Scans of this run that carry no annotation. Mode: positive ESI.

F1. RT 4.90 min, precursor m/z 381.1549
<peaks>
• 381.1556:100
• 363.1461:73
• 317.1389:72
• 345.1341:49
• 299.1278:45
• 349.1356:44
• 335.1495:42
• 257.1167:42
• 271.1325:42
• 303.1232:40
</peaks>

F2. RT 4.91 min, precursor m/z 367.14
<peaks>
• 367.1385:100
• 349.1295:56
• 303.1234:51
• 321.1332:41
• 243.1014:36
• 215.1071:35
• 289.1081:35
• 331.1176:35
• 331.1547:34
• 257.1165:34
</peaks>

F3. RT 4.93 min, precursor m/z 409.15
<peaks>
• 409.1492:100
• 391.1365:35
• 345.1343:32
• 331.1192:25
• 363.1432:24
• 285.1125:24
• 299.1279:22
• 373.1246:22
• 317.1395:22
• 313.1074:21
</peaks>

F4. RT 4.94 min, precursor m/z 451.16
<peaks>
• 451.1586:100
• 433.1462:28
• 387.1441:21
• 369.1333:18
• 327.1230:17
• 419.1344:14
• 447.3513:14
• 391.1398:14
• 405.1554:13
• 285.1119:13
</peaks>

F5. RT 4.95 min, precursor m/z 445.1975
<peaks>
• 249.0912:100
• 385.1764:58
• 445.1959:36
• 266.1176:33
• 326.1390:21
• 277.0856:20
• 294.1122:17
• 309.1120:12
• 336.1230:11
• 308.1281:10
</peaks>

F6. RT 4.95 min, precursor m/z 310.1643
<peaks>
• 246.1126:100
• 278.1384:62
• 310.1647:58
• 218.1178:43
• 190.1227:21
• 264.1239:6
• 292.1187:4
• 220.0971:3
• 250.1065:3
• 292.1558:2
</peaks>

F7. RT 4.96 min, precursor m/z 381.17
<peaks>
• 363.1545:100
• 138.0550:67
• 337.1758:43
• 289.1176:30
• 212.0918:27
• 304.1173:21
• 257.0914:20
• 120.0445:17
• 303.1328:17
• 229.0969:15
</peaks>

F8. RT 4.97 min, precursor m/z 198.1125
<peaks>
• 124.0758:100
• 198.1125:40
• 138.0914:20
• 166.0864:13
</peaks>

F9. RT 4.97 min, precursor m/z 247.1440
<peaks>
• 202.1228:100
• 247.1446:70
• 230.1178:31
• 174.0916:16
• 174.1278:12
• 212.1071:10
• 176.1070:5
• 200.0944:4
• 159.1169:4
• 215.1182:3
</peaks>

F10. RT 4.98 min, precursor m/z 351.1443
<peaks>
• 351.1461:100
• 333.1349:56
• 287.1278:50
• 305.1386:45
• 319.1281:38
• 259.1321:36
• 315.1226:31
• 245.1168:29
• 171.1167:29
• 287.1641:29
</peaks>

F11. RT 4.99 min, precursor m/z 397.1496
<peaks>
• 397.1489:100
• 379.1839:79
• 333.1339:74
• 379.1407:62
• 319.1185:59
• 301.1071:57
• 255.1005:56
• 273.1122:56
• 315.1223:55
• 287.1281:55
</peaks>

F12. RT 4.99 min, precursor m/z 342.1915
<peaks>
• 176.0920:100
• 93.0700:72
• 144.0657:68
• 121.1013:40
• 116.0707:38
• 84.0446:31
• 158.0815:15
• 159.0657:14
• 75.0443:13
• 140.1072:10
</peaks>

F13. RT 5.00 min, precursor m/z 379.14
<peaks>
• 379.1397:100
• 361.1677:37
• 315.1585:30
• 361.1289:30
• 315.1225:25
• 273.1128:23
• 333.1343:22
• 297.1481:22
• 343.1543:22
• 157.1017:21
</peaks>

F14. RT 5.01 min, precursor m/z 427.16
<peaks>
• 303.1223:100
• 331.1177:96
• 243.1011:94
• 349.1288:94
• 345.1341:89
• 363.1442:84
• 391.1371:81
• 257.1166:80
• 409.1496:79
• 285.1119:78
</peaks>

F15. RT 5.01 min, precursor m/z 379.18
<peaks>
• 379.1833:100
• 361.1682:61
• 361.1296:61
• 333.1336:44
• 315.1594:44
• 315.1230:43
• 269.1172:41
• 287.1282:37
• 343.1550:36
• 227.1074:36
</peaks>

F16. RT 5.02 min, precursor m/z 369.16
<peaks>
• 305.1384:100
• 333.1335:93
• 351.1462:82
• 245.1170:80
• 287.1278:79
• 273.1123:67
• 259.1326:66
• 291.1229:61
• 231.1018:55
• 203.1071:55
</peaks>

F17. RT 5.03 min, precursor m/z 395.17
<peaks>
• 377.1660:100
• 331.1548:91
• 395.1746:86
• 359.1500:76
• 313.1436:70
• 331.1183:56
• 299.1280:55
• 253.1226:55
• 215.1071:53
• 257.1169:52
</peaks>

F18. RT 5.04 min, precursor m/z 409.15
<peaks>
• 409.1494:100
• 391.1342:38
• 345.1344:35
• 257.1168:26
• 373.1250:26
• 196.1338:25
• 197.1362:25
• 327.1227:25
• 377.1257:25
• 285.1124:22
</peaks>

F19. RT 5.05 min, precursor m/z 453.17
<peaks>
• 435.1720:100
• 357.1350:82
• 371.1518:80
• 329.1391:78
• 417.1559:75
• 283.1324:71
• 421.1585:70
• 389.1638:69
• 375.1460:62
• 447.3481:59
</peaks>

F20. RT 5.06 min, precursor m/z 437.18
<peaks>
• 405.1665:100
• 419.1345:81
• 419.1829:79
• 401.1635:73
• 355.1548:73
• 373.1330:63
• 253.1224:62
• 341.1424:60
• 359.1516:60
• 373.1672:56
</peaks>

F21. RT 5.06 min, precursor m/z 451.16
<peaks>
• 451.1603:100
• 433.1453:35
• 387.1447:20
• 447.3468:17
• 373.1276:17
• 419.1324:16
• 239.1076:15
• 267.1020:14
• 281.1177:14
• 285.1125:13
</peaks>

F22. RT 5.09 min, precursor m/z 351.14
<peaks>
• 333.1349:100
• 287.1282:91
• 305.1389:79
• 259.1333:66
• 241.1223:54
• 319.1270:53
• 291.1263:52
• 315.1595:49
• 227.1067:48
• 245.1165:48
</peaks>

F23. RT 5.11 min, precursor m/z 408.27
<peaks>
• 196.1335:100
• 164.1070:15
• 390.1549:13
• 344.1542:8
• 376.1375:8
• 390.1955:6
• 358.1309:6
• 162.0915:6
• 348.1472:5
• 362.1632:5
</peaks>

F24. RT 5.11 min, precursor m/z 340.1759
<peaks>
• 340.1761:100
• 294.1695:89
• 175.1119:49
• 95.0856:47
• 203.1067:46
• 202.1227:32
• 262.1436:26
• 80.0497:25
• 207.1382:23
• 234.1490:22
</peaks>

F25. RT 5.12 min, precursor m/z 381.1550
<peaks>
• 286.1798:100
• 319.1551:75
• 365.1634:70
• 301.1437:66
• 338.0377:60
• 347.1510:58
• 287.1279:55
• 245.1168:55
• 259.1323:54
• 189.0910:53
</peaks>

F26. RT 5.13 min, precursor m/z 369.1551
<peaks>
• 325.2488:100
• 351.1448:85
• 305.1382:82
• 333.1333:79
• 259.1328:75
• 245.1168:70
• 273.1122:68
• 287.1275:66
• 307.2375:63
• 291.1224:59
</peaks>

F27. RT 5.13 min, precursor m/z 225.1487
<peaks>
• 85.0285:100
• 207.1381:79
• 123.1168:60
• 225.1487:19
• 151.0755:9
• 121.1012:7
• 107.0856:7
• 167.1068:6
• 125.0961:5
• 149.0962:5
</peaks>

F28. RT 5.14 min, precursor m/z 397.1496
<peaks>
• 397.1469:100
• 333.1339:68
• 273.1122:64
• 379.1346:58
• 319.1190:53
• 301.1071:49
• 315.1220:47
• 365.1308:47
• 227.1068:45
• 287.1280:44
</peaks>

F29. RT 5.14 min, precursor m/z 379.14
<peaks>
• 379.1398:100
• 361.1667:38
• 315.1588:35
• 347.1210:32
• 315.1235:31
• 361.1292:29
• 333.1328:27
• 347.1612:27
• 343.1549:27
• 297.1485:24
</peaks>

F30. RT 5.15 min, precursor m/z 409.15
<peaks>
• 409.1488:100
• 391.1340:36
• 345.1342:27
• 331.1185:25
• 377.1267:24
• 285.1120:21
• 363.1443:20
• 299.1279:20
• 373.1248:19
• 271.1331:18
</peaks>

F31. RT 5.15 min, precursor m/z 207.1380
<peaks>
• 85.0285:100
• 123.1169:42
• 207.1380:35
• 189.1274:5
• 151.0755:4
• 81.0701:3
</peaks>

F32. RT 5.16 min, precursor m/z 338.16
<peaks>
• 88.0394:100
• 338.1605:51
• 320.1504:22
• 173.0964:20
• 306.1342:19
• 201.0913:15
• 306.0981:12
• 278.1393:11
• 292.1567:11
• 246.1126:10
</peaks>

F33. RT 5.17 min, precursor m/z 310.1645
<peaks>
• 246.1125:100
• 278.1384:73
• 310.1644:55
• 218.1178:44
• 190.1227:26
• 236.1282:11
• 264.1236:10
• 265.0967:8
• 292.1188:8
• 293.0916:7
</peaks>

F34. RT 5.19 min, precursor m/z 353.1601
<peaks>
• 335.1503:100
• 289.1438:96
• 353.1617:92
• 317.1385:83
• 271.1331:65
• 229.1222:65
• 173.0965:56
• 275.1255:55
• 215.1070:55
• 187.1120:53
</peaks>

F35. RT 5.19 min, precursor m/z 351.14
<peaks>
• 351.1450:100
• 333.1338:50
• 305.1382:39
• 287.1281:37
• 245.1162:28
• 157.1015:25
• 227.1068:25
• 273.1129:25
• 259.1332:25
• 241.1218:25
</peaks>

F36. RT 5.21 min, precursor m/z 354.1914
<peaks>
• 308.1852:100
• 354.1922:92
• 95.0856:33
• 88.0385:29
• 94.0642:13
• 216.1384:10
• 155.1068:10
• 294.1697:9
• 248.1644:9
• 180.1023:6
</peaks>

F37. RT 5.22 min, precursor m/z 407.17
<peaks>
• 407.1730:100
• 389.1627:52
• 343.1555:44
• 371.1499:33
• 361.1661:32
• 283.1330:31
• 329.1405:30
• 255.1381:28
• 325.1435:26
• 311.1280:25
</peaks>

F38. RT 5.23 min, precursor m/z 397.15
<peaks>
• 397.1445:100
• 333.1339:58
• 273.1127:47
• 379.1357:46
• 301.1071:45
• 319.1181:44
• 287.1279:40
• 231.1021:38
• 361.1264:37
• 315.1585:36
</peaks>

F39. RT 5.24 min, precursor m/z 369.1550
<peaks>
• 369.1512:100
• 305.1383:97
• 351.1451:96
• 231.1017:91
• 273.1119:84
• 291.1224:80
• 245.1171:80
• 333.1339:79
• 287.1277:79
• 217.1222:73
</peaks>

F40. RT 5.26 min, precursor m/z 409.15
<peaks>
• 409.1492:100
• 391.1330:29
• 377.1270:26
• 285.1124:25
• 331.1179:24
• 345.1348:23
• 327.1595:23
• 391.1784:22
• 363.1444:21
• 299.1280:18
</peaks>

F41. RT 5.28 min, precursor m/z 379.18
<peaks>
• 379.1790:100
• 361.1287:56
• 315.1592:54
• 361.1667:53
• 315.1231:49
• 333.1335:42
• 343.1550:38
• 287.1289:35
• 269.1173:34
• 227.1067:33
</peaks>

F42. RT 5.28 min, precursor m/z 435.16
<peaks>
• 435.1650:100
• 417.1547:21
• 371.1495:21
• 403.1446:17
• 357.1349:14
• 399.1394:13
• 389.1585:13
• 325.1438:13
• 297.1125:12
• 375.1461:12
</peaks>

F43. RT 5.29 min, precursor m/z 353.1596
<peaks>
• 289.1436:100
• 321.1434:99
• 317.1388:98
• 261.1212:96
• 335.1501:95
• 229.1222:74
• 275.1279:74
• 307.1542:67
• 271.1328:66
• 243.1386:65
</peaks>

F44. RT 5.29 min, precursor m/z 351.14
<peaks>
• 351.1452:100
• 287.1282:51
• 333.1336:51
• 305.1382:45
• 245.1167:35
• 259.1330:32
• 333.1706:31
• 273.1128:31
• 227.1069:30
• 199.1117:30
</peaks>

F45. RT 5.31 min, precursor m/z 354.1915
<peaks>
• 354.1919:100
• 294.1695:78
• 88.0394:60
• 95.0856:41
• 202.1227:33
• 262.1437:29
• 203.1068:23
• 175.1119:23
• 234.1491:22
• 230.1177:17
</peaks>

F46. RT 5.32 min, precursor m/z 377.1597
<peaks>
• 359.1510:100
• 331.1554:79
• 313.1434:77
• 285.1491:55
• 299.1287:53
• 317.1423:53
• 253.1230:46
• 271.1334:46
• 267.1382:46
• 341.1398:44
</peaks>

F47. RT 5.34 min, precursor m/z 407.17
<peaks>
• 407.1732:100
• 389.1630:37
• 343.1556:34
• 329.1395:33
• 361.1670:29
• 375.1531:27
• 371.1501:26
• 283.1331:23
• 297.1482:23
• 325.1441:23
</peaks>

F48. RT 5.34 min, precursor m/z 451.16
<peaks>
• 451.1568:100
• 419.1326:22
• 433.1419:19
• 373.1254:17
• 387.1420:16
• 433.1916:15
• 447.3471:15
• 267.1375:14
• 355.1161:14
• 327.1586:14
</peaks>

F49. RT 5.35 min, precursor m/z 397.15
<peaks>
• 397.1471:100
• 319.1183:48
• 379.1349:48
• 273.1122:46
• 301.1068:45
• 231.1016:43
• 287.1277:43
• 291.1226:42
• 333.1329:41
• 227.1077:38
</peaks>

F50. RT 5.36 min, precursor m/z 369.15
<peaks>
• 305.1381:100
• 351.1447:91
• 291.1230:90
• 245.1173:84
• 369.1531:74
• 287.1281:72
• 273.1118:72
• 217.1226:68
• 231.1016:67
• 259.1326:66
</peaks>

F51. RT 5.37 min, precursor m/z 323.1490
<peaks>
• 323.1522:100
• 305.1391:75
• 217.1225:59
• 259.1333:57
• 277.1439:53
• 203.1067:53
• 245.1166:47
• 231.1371:44
• 291.1324:43
• 287.1280:42
</peaks>

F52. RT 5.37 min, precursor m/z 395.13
<peaks>
• 395.1315:100
• 377.1612:59
• 331.1548:50
• 359.1495:42
• 271.1328:37
• 317.1390:36
• 363.1527:36
• 313.1431:33
• 243.1377:32
• 285.1487:31
</peaks>

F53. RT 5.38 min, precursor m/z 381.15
<peaks>
• 381.1542:100
• 363.1446:57
• 317.1388:50
• 164.0707:48
• 257.1176:39
• 303.1229:38
• 215.1068:38
• 196.0970:35
• 345.1334:34
• 299.1276:33
</peaks>

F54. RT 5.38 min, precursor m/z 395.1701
<peaks>
• 395.1698:100
• 377.1622:57
• 331.1545:57
• 313.1433:45
• 359.1496:45
• 299.1278:37
• 271.1327:35
• 285.1487:35
• 317.1393:35
• 363.1527:34
</peaks>

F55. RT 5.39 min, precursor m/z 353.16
<peaks>
• 353.1610:100
• 335.1501:98
• 289.1438:90
• 317.1387:79
• 229.1224:67
• 275.1279:62
• 307.1543:60
• 187.1118:59
• 215.1065:56
• 173.0963:54
</peaks>

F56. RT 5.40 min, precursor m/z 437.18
<peaks>
• 419.1749:100
• 359.1511:76
• 355.1540:72
• 405.1661:72
• 401.1584:67
• 373.1707:64
• 313.1437:58
• 327.1234:55
• 341.1398:52
• 227.1062:52
</peaks>

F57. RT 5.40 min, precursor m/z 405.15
<peaks>
• 405.1550:100
• 387.1433:25
• 373.1768:19
• 313.1437:14
• 327.1236:14
• 341.1713:13
• 341.1386:13
• 373.1339:12
• 359.1483:11
• 299.1290:11
</peaks>

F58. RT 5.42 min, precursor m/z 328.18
<peaks>
• 296.1486:100
• 222.1127:65
• 328.1837:22
• 268.1539:20
• 264.1230:20
• 194.1176:11
• 293.1378:7
• 296.1149:7
• 236.1280:6
• 311.1484:5
</peaks>

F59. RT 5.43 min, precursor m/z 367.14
<peaks>
• 367.1380:100
• 289.1072:44
• 303.1591:42
• 331.1542:41
• 349.1291:39
• 303.1230:37
• 243.1019:34
• 215.1070:34
• 261.1118:33
• 349.1657:32
</peaks>

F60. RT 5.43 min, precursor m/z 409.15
<peaks>
• 409.1464:100
• 391.1316:25
• 345.1323:22
• 345.1695:20
• 331.1167:20
• 363.1424:19
• 391.1816:19
• 373.1675:18
• 285.1110:17
• 317.1385:17
</peaks>

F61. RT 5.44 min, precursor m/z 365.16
<peaks>
• 365.1619:100
• 347.1502:61
• 301.1436:56
• 319.1544:51
• 329.1386:42
• 287.1283:38
• 333.1428:35
• 259.1319:33
• 241.1222:33
• 283.1330:32
</peaks>

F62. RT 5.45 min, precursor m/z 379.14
<peaks>
• 379.1379:100
• 361.1661:29
• 315.1588:27
• 343.1547:24
• 361.1282:24
• 301.1432:22
• 315.1226:19
• 227.1074:19
• 297.1479:18
• 255.1386:18
</peaks>

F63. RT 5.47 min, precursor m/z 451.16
<peaks>
• 451.1555:100
• 433.1418:17
• 419.1327:15
• 355.1193:13
• 373.1243:12
• 345.1322:12
• 295.1317:12
• 341.1380:12
• 447.3488:11
• 405.1504:11
</peaks>

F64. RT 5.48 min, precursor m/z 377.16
<peaks>
• 377.1620:100
• 359.1502:41
• 331.1548:33
• 313.1434:30
• 271.1329:24
• 299.1282:24
• 341.1383:20
• 267.1383:20
• 285.1483:19
• 211.1120:18
</peaks>

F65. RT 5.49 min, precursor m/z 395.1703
<peaks>
• 395.1726:100
• 377.1609:67
• 331.1544:60
• 359.1495:54
• 317.1389:52
• 257.1175:51
• 271.1327:47
• 313.1429:45
• 363.1533:43
• 299.1279:42
</peaks>

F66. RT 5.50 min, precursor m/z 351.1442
<peaks>
• 351.1449:100
• 319.1289:52
• 333.1335:46
• 287.1278:42
• 305.1381:37
• 245.1173:34
• 273.1126:33
• 259.1325:30
• 227.1070:30
• 315.1220:28
</peaks>

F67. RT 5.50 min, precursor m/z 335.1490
<peaks>
• 335.1505:100
• 289.1437:48
• 271.1331:47
• 317.1395:44
• 243.1371:30
• 157.1016:29
• 229.1221:29
• 303.1306:26
• 187.1119:25
• 215.1067:25
</peaks>

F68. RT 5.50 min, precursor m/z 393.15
<peaks>
• 393.1545:100
• 375.1423:32
• 329.1389:27
• 347.1495:25
• 361.1349:23
• 315.1226:23
• 269.1174:20
• 255.1007:19
• 287.1277:18
• 241.1224:17
</peaks>

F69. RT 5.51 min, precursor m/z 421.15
<peaks>
• 421.1458:100
• 343.1223:9
• 403.1297:8
• 403.1771:7
• 357.1695:6
• 269.1165:5
• 385.1677:5
• 315.1223:5
• 297.1113:5
• 361.1279:5
</peaks>

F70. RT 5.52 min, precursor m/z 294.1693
<peaks>
• 294.1700:100
• 95.0856:79
• 80.0497:71
• 202.1226:51
• 262.1439:29
• 205.1226:26
• 234.1489:26
• 145.1013:25
• 140.0708:24
• 166.0864:20
</peaks>

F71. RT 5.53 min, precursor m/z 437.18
<peaks>
• 419.1754:100
• 359.1502:63
• 405.1631:60
• 401.1594:60
• 341.1395:58
• 373.1697:58
• 313.1432:55
• 211.1120:52
• 355.1563:50
• 299.1277:47
</peaks>

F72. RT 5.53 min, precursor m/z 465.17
<peaks>
• 447.1635:100
• 433.1550:95
• 447.3445:77
• 327.1239:66
• 401.1626:64
• 369.1331:63
• 387.1414:63
• 383.1505:62
• 341.1395:59
• 267.1378:58
</peaks>

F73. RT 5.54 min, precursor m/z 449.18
<peaks>
• 431.1755:100
• 447.3456:70
• 413.1553:68
• 367.1538:66
• 417.1671:64
• 325.1437:64
• 385.1702:61
• 119.0858:58
• 371.1509:51
• 283.1328:51
</peaks>

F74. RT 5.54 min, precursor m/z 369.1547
<peaks>
• 305.1385:100
• 245.1172:96
• 351.1439:95
• 231.1016:90
• 291.1226:88
• 273.1122:78
• 333.1326:77
• 287.1278:74
• 217.1223:68
• 259.1332:67
</peaks>

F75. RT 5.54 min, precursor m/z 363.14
<peaks>
• 345.1327:100
• 303.1275:80
• 331.1248:77
• 345.1711:74
• 257.1172:68
• 317.1378:68
• 299.1273:63
• 229.1223:61
• 327.1583:51
• 157.1013:50
</peaks>

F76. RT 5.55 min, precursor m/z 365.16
<peaks>
• 365.1613:100
• 347.1501:51
• 301.1430:45
• 287.1282:36
• 319.1548:31
• 329.1387:30
• 241.1227:27
• 273.1488:27
• 305.1396:26
• 259.1327:26
</peaks>

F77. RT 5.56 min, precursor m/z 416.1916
<peaks>
• 381.1553:100
• 303.1220:88
• 349.1289:76
• 335.1487:75
• 155.0705:70
• 321.1331:69
• 245.0998:69
• 363.1432:50
• 243.1019:49
• 353.1605:48
</peaks>

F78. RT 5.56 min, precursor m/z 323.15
<peaks>
• 323.1497:100
• 305.1385:63
• 259.1323:52
• 217.1220:50
• 277.1439:49
• 231.1373:41
• 287.1277:41
• 245.1168:38
• 203.1061:37
• 199.1116:37
</peaks>

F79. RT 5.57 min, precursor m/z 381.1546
<peaks>
• 381.1539:100
• 363.1449:49
• 303.1232:41
• 317.1387:39
• 215.1070:33
• 257.1167:32
• 349.1347:31
• 345.1337:31
• 243.1015:31
• 229.1221:30
</peaks>

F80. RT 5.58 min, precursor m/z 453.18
<peaks>
• 453.1797:100
• 435.1649:39
• 357.1339:37
• 375.1440:36
• 297.1120:35
• 421.1530:34
• 315.1234:33
• 389.1620:33
• 127.0392:29
• 95.0491:27
</peaks>

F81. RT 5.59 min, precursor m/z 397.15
<peaks>
• 397.1460:100
• 231.1014:36
• 273.1122:34
• 319.1179:33
• 259.0961:31
• 379.1330:30
• 245.1171:30
• 301.1070:30
• 315.1592:29
• 213.0917:29
</peaks>

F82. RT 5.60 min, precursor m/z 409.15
<peaks>
• 409.1456:100
• 391.1319:27
• 331.1160:24
• 271.1316:22
• 345.1320:21
• 345.1685:20
• 327.1576:19
• 285.1107:19
• 391.1759:19
• 215.1066:18
</peaks>

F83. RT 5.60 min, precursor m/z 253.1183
<peaks>
• 253.1183:100
• 161.0711:32
• 221.0925:19
• 193.0975:11
• 194.1051:9
• 189.0660:6
• 133.0760:3
• 147.0554:2
• 134.0839:2
• 145.0760:1
</peaks>

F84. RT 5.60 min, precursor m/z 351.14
<peaks>
• 351.1438:100
• 333.1337:51
• 287.1280:42
• 305.1383:35
• 259.1322:30
• 245.1165:29
• 333.1709:28
• 157.1013:27
• 273.1129:26
• 287.1637:25
</peaks>

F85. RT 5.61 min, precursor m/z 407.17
<peaks>
• 407.1719:100
• 389.1606:40
• 343.1546:31
• 361.1652:26
• 375.1536:24
• 283.1330:24
• 329.1396:24
• 371.1475:23
• 241.1230:20
• 347.1529:19
</peaks>

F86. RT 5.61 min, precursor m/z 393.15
<peaks>
• 393.1541:100
• 375.1444:34
• 329.1386:26
• 347.1499:23
• 361.1323:22
• 227.1072:21
• 315.1234:20
• 301.1434:20
• 241.1227:19
• 269.1180:18
</peaks>

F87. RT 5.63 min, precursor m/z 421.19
<peaks>
• 421.1902:100
• 403.1302:51
• 403.1833:49
• 357.1737:46
• 385.1672:45
• 241.1224:42
• 389.1220:38
• 297.1119:37
• 211.1114:37
• 297.1481:37
</peaks>

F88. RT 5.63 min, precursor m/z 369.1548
<peaks>
• 351.1448:100
• 245.1176:94
• 291.1224:93
• 369.1494:93
• 305.1384:89
• 273.1125:73
• 231.1018:65
• 287.1280:61
• 203.1068:60
• 333.1333:60
</peaks>

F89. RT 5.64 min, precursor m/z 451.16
<peaks>
• 451.1553:100
• 433.1388:17
• 447.3485:17
• 419.1303:15
• 415.1777:14
• 387.1393:14
• 355.1559:14
• 373.1264:14
• 359.1520:13
• 267.1031:12
</peaks>

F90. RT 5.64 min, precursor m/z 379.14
<peaks>
• 379.1382:100
• 361.1662:47
• 315.1589:37
• 343.1552:33
• 361.1284:28
• 315.1229:27
• 227.1075:27
• 297.1479:27
• 333.1704:27
• 301.1433:25
</peaks>

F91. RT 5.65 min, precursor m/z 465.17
<peaks>
• 433.1520:100
• 447.1587:96
• 387.1422:88
• 369.1353:87
• 447.3457:78
• 83.0493:71
• 341.1391:70
• 327.1224:69
• 119.0858:68
• 189.0915:66
</peaks>

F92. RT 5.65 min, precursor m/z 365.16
<peaks>
• 365.1609:100
• 347.1503:71
• 301.1431:69
• 319.1547:50
• 287.1279:46
• 241.1223:45
• 259.0711:43
• 329.1382:41
• 259.1324:40
• 255.1378:37
</peaks>

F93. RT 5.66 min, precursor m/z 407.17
<peaks>
• 407.1718:100
• 389.1612:44
• 343.1552:38
• 283.1327:31
• 241.1228:28
• 325.1440:27
• 329.1397:25
• 361.1656:23
• 269.1179:22
• 301.1439:22
</peaks>

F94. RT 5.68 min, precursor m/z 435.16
<peaks>
• 417.1588:100
• 403.1442:66
• 417.2079:64
• 283.1347:63
• 339.1257:63
• 371.1487:61
• 311.1299:60
• 389.1591:59
• 241.1216:57
• 353.1778:53
</peaks>

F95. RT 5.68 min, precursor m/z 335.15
<peaks>
• 335.1497:100
• 317.1393:47
• 289.1435:41
• 271.1331:36
• 243.1378:35
• 229.1217:27
• 257.1166:25
• 317.1763:22
• 275.1292:21
• 303.1299:21
</peaks>

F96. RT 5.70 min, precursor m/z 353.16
<peaks>
• 353.1597:100
• 335.1492:98
• 275.1279:84
• 289.1435:84
• 229.1221:68
• 317.1386:62
• 215.1073:62
• 307.1540:57
• 187.1120:56
• 257.1172:55
</peaks>

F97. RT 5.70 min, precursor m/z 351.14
<peaks>
• 351.1440:100
• 333.1336:40
• 305.1381:38
• 287.1282:36
• 273.1126:36
• 245.1164:31
• 319.0840:29
• 283.1078:29
• 319.1251:29
• 259.1324:28
</peaks>

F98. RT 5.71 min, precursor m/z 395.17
<peaks>
• 395.1716:100
• 377.1610:78
• 331.1545:64
• 271.1326:60
• 317.1390:53
• 313.1427:52
• 359.1494:49
• 299.1278:45
• 229.1225:43
• 289.1439:41
</peaks>

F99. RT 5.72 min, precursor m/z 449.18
<peaks>
• 431.1719:100
• 413.1571:79
• 325.1434:79
• 417.1621:78
• 371.1503:67
• 385.1700:67
• 145.1337:65
• 447.3459:60
• 403.1766:57
• 283.1333:56
</peaks>

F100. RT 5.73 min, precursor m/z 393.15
<peaks>
• 393.1538:100
• 375.1440:27
• 315.1229:22
• 329.1388:21
• 361.1326:20
• 347.1498:20
• 287.1277:20
• 269.1174:19
• 375.1836:17
• 241.1221:16
</peaks>

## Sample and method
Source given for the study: environmental samples
Acquired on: Q Exactive
Study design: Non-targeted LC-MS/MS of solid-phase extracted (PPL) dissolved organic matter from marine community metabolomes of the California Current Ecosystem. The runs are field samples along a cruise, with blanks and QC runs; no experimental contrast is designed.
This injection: extract: PPL solid-phase extraction, methanol elution; material: seawater dissolved organic matter; method: C18 reverse phase, positive ESI, Q Exactive
Title: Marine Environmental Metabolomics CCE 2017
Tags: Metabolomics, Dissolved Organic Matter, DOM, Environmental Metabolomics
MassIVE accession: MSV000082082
